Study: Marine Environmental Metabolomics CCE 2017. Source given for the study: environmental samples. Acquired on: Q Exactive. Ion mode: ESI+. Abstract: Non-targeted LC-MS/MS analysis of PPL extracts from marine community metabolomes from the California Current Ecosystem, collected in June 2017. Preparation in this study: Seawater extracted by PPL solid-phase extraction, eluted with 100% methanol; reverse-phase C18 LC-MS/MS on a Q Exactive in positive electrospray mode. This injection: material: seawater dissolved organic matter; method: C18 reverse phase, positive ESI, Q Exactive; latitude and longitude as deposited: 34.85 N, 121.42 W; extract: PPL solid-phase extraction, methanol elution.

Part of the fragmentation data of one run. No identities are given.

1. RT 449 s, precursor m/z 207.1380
(81.0701 10)
(85.0286 100)
(107.0856 7)
(109.1013 19)
(119.0856 9)
(121.1012 12)
(123.1169 97)
(125.0598 12)
(147.0806 8)
(147.1169 12)
(149.0962 26)
(151.0757 8)
(189.1274 19)
(207.1382 82)

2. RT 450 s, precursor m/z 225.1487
(81.0700 10)
(85.0286 82)
(95.0855 5)
(107.0856 5)
(109.1013 14)
(121.1013 10)
(123.0805 4)
(123.1169 100)
(125.0598 6)
(147.1170 5)
(149.0963 13)
(189.1276 7)
(207.1382 27)
(225.1474 7)

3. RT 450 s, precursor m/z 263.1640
(81.0701 3)
(105.0700 3)
(119.0856 7)
(133.1012 6)
(135.0805 4)
(147.0805 11)
(159.1170 5)
(161.0962 10)
(185.1325 4)
(189.0911 8)
(203.1433 9)
(207.1016 9)
(245.1537 6)
(263.1641 100)

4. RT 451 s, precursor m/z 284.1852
(95.0856 8)
(97.0649 15)
(113.0961 32)
(137.0963 2)
(155.1068 100)
(267.1587 1)

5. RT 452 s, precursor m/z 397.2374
(119.0857 7)
(131.0858 5)
(133.1011 5)
(143.0858 5)
(145.1013 8)
(151.0755 12)
(159.0810 8)
(165.0913 7)
(171.1170 13)
(189.1275 5)
(199.1121 9)
(242.1303 5)
(379.2259 6)
(397.2388 100)

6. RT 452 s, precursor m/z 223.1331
(83.0493 3)
(85.0286 100)
(107.0856 4)
(109.1014 4)
(121.1012 9)
(139.1119 66)
(145.1015 3)
(159.1170 3)
(163.1120 7)
(165.0912 31)
(167.0706 3)
(177.1275 4)
(205.1226 6)
(223.1326 9)

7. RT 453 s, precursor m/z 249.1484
(83.0493 8)
(93.0699 10)
(95.0492 20)
(109.0649 9)
(119.0856 23)
(147.0806 100)
(161.0965 9)
(165.0551 9)
(175.0755 16)
(189.1274 15)
(203.1431 14)
(213.1277 10)
(231.1383 23)
(249.1481 35)

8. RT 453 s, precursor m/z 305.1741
(107.0857 14)
(109.0650 16)
(151.0756 28)
(159.1170 18)
(161.0963 14)
(199.1485 15)
(207.1382 14)
(241.1590 17)
(245.1537 19)
(247.1327 16)
(259.1693 54)
(269.1537 16)
(287.1638 47)
(305.1740 100)

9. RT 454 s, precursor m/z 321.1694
(97.0650 10)
(107.0855 11)
(151.0755 10)
(155.1068 30)
(173.1329 10)
(215.1436 9)
(243.1385 13)
(257.1538 16)
(261.1480 13)
(275.1644 14)
(285.1483 16)
(303.1585 30)
(303.1953 10)
(321.1680 100)

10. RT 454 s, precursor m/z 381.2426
(81.0701 9)
(95.0493 17)
(105.0699 10)
(119.0857 10)
(121.1015 9)
(145.1012 14)
(147.0806 13)
(151.0756 15)
(157.1015 10)
(161.0963 13)
(173.0964 28)
(183.1172 8)
(201.1276 10)
(381.2430 100)

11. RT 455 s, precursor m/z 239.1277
(83.0493 26)
(107.0855 7)
(109.1013 20)
(111.0805 8)
(139.0753 11)
(151.1119 14)
(153.0912 16)
(161.0964 8)
(179.1068 54)
(181.0860 21)
(193.1226 15)
(197.1173 91)
(221.1173 18)
(239.1277 100)

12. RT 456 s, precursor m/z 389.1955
(81.0702 7)
(95.0857 8)
(107.0855 7)
(109.0649 7)
(119.0856 10)
(145.1015 9)
(171.1174 7)
(307.1699 7)
(311.1631 7)
(325.1797 13)
(343.1916 13)
(353.1749 10)
(371.1856 24)
(389.1944 100)

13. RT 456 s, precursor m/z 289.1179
(109.0649 6)
(145.1014 3)
(151.0755 10)
(157.1012 3)
(185.1324 4)
(203.1188 5)
(213.1277 12)
(229.1587 4)
(231.1381 9)
(243.1137 17)
(261.1233 8)
(271.1077 27)
(271.1685 8)
(289.1170 100)

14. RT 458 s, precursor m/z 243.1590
(81.0701 5)
(85.0649 3)
(95.0857 2)
(99.0441 20)
(107.0857 6)
(109.1013 28)
(113.0598 4)
(123.1169 10)
(127.0755 4)
(127.1119 5)
(151.1120 10)
(165.1277 3)
(169.1225 100)
(225.1487 10)

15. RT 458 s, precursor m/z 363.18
(81.0699 14)
(107.0855 18)
(109.1013 15)
(121.1011 16)
(133.1015 14)
(271.1697 17)
(299.1635 28)
(303.1584 23)
(317.1756 26)
(327.1584 43)
(327.1957 14)
(345.1697 47)
(345.2065 16)
(363.1786 100)

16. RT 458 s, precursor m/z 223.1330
(83.0494 3)
(85.0286 100)
(93.0700 2)
(107.0856 3)
(121.1013 8)
(125.0599 2)
(139.1119 71)
(145.1013 2)
(149.0965 2)
(163.1120 6)
(165.0912 26)
(181.0860 7)
(205.1227 5)
(223.1328 10)

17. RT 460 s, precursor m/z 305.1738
(151.0756 18)
(157.1015 10)
(159.1172 11)
(189.1277 10)
(199.1484 10)
(203.1072 10)
(227.1432 12)
(241.1594 12)
(245.1538 19)
(247.1325 11)
(259.1693 20)
(269.1537 11)
(287.1640 38)
(305.1734 100)

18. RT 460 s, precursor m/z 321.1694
(95.0855 9)
(107.0856 9)
(133.1015 9)
(145.1013 10)
(173.1325 10)
(215.1439 13)
(229.1595 10)
(257.1535 16)
(261.1492 9)
(275.1641 20)
(285.1488 11)
(303.1585 32)
(303.1949 12)
(321.1680 100)

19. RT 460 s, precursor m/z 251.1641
(95.0855 8)
(107.0856 15)
(121.1013 14)
(135.0805 25)
(137.0962 9)
(145.1014 9)
(149.0963 12)
(173.1327 11)
(177.0912 100)
(187.1483 15)
(191.1432 22)
(205.1590 19)
(233.1538 15)
(251.1640 33)

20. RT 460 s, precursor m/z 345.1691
(81.0702 5)
(107.0857 5)
(119.0856 6)
(145.1011 6)
(177.0549 5)
(197.1326 5)
(225.1275 5)
(239.1441 5)
(253.1582 5)
(281.1537 9)
(299.1638 13)
(327.1591 21)
(327.1965 8)
(345.1683 100)

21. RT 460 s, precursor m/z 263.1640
(81.0700 18)
(107.0857 16)
(109.0650 20)
(109.1014 17)
(119.0856 19)
(133.1012 31)
(137.0962 79)
(147.0806 18)
(149.0963 18)
(161.0964 33)
(203.1432 26)
(217.1591 23)
(245.1536 35)
(263.1640 100)

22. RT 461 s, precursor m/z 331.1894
(121.0649 6)
(143.0857 5)
(149.0961 6)
(177.0908 8)
(187.1119 8)
(211.1121 6)
(229.1225 7)
(253.1586 5)
(257.1166 5)
(271.1693 9)
(285.1846 5)
(295.1685 10)
(313.1790 26)
(331.1898 100)

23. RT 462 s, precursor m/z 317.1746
(119.0856 14)
(131.0855 17)
(155.0858 19)
(157.1012 21)
(197.1329 23)
(215.1435 24)
(219.1017 27)
(239.1440 13)
(267.1381 18)
(271.1690 17)
(285.1503 17)
(299.1638 27)
(299.2003 14)
(317.1738 100)

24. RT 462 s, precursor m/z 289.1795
(109.0649 19)
(133.1015 17)
(151.0756 39)
(159.1171 19)
(171.1172 16)
(173.0965 17)
(187.1120 29)
(213.1276 18)
(229.1585 31)
(231.1381 16)
(243.1745 21)
(253.1589 23)
(271.1690 74)
(289.1797 100)

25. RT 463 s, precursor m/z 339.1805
(111.0442 29)
(121.1013 55)
(129.0547 100)
(133.1017 32)
(151.0759 29)
(159.1167 33)
(187.1128 32)
(189.0910 68)
(257.1540 47)
(261.1488 36)
(275.1640 46)
(285.1482 71)
(303.1586 41)
(321.1703 58)

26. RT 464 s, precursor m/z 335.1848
(95.0857 17)
(119.0857 18)
(145.1013 17)
(159.1172 14)
(165.0910 15)
(243.1384 15)
(243.1746 28)
(257.1547 14)
(271.1694 32)
(289.1798 55)
(299.1632 24)
(317.1745 49)
(317.2108 15)
(335.1835 100)

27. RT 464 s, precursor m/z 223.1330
(85.0286 100)
(95.0855 3)
(97.0285 3)
(107.0857 3)
(121.1013 8)
(125.0961 2)
(139.1119 66)
(159.1171 3)
(163.1119 5)
(165.0912 19)
(177.1275 3)
(181.1223 4)
(205.1223 4)
(223.1326 8)

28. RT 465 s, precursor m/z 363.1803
(95.0857 15)
(107.0856 16)
(119.0856 15)
(157.1013 16)
(257.1525 15)
(271.1681 13)
(285.1482 13)
(299.1646 36)
(303.1584 15)
(317.1749 26)
(327.1586 19)
(345.1696 39)
(345.2079 16)
(363.1783 100)

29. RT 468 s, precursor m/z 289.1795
(85.0649 17)
(95.0493 22)
(109.0649 54)
(109.1012 20)
(147.0809 17)
(149.0961 18)
(151.0755 90)
(185.1322 16)
(187.1115 16)
(213.1277 39)
(229.1583 20)
(231.1377 18)
(271.1693 45)
(289.1801 100)

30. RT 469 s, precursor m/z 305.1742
(107.0860 12)
(135.0808 12)
(145.1016 12)
(151.0756 17)
(165.0914 11)
(187.1121 14)
(203.1431 12)
(227.1440 12)
(241.1593 15)
(245.1538 28)
(259.1695 19)
(269.1535 13)
(287.1637 36)
(305.1737 100)
